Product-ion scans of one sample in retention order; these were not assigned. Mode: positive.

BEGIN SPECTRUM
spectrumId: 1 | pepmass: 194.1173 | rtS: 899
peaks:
90.9469, 16%
100.9709, 8%
108.9625, 11%
135.0435, 16%
146.9725, 11%
148.9907, 20%
155.9745, 37%
164.9854, 100%
173.9854, 11%
194.1173, 20%
END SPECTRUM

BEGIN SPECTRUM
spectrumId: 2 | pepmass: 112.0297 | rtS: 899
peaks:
78.0000, 6%
87.0046, 100%
88.0037, 9%
90.9477, 21%
96.0094, 43%
97.0098, 24%
99.0129, 4%
99.9478, 17%
100.9432, 6%
106.0175, 6%
END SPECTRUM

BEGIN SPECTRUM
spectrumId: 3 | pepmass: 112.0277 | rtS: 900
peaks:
77.9966, 10%
87.0029, 100%
88.0034, 13%
90.9464, 19%
96.0083, 49%
97.0088, 27%
99.0128, 11%
99.9462, 22%
100.9438, 6%
106.0138, 10%
END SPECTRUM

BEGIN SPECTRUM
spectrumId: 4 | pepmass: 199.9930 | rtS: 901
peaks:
114.9693, 54%
118.9404, 43%
128.9492, 34%
136.9521, 67%
153.9577, 26%
158.9608, 100%
159.9676, 33%
176.9706, 32%
177.9537, 56%
195.9645, 47%
END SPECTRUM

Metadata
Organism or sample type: Mus musculus
Instrument: maXis
Preparation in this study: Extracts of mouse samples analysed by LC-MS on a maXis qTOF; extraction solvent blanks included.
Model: MUP-uPA
Genotype: Cd8a knockout
Project: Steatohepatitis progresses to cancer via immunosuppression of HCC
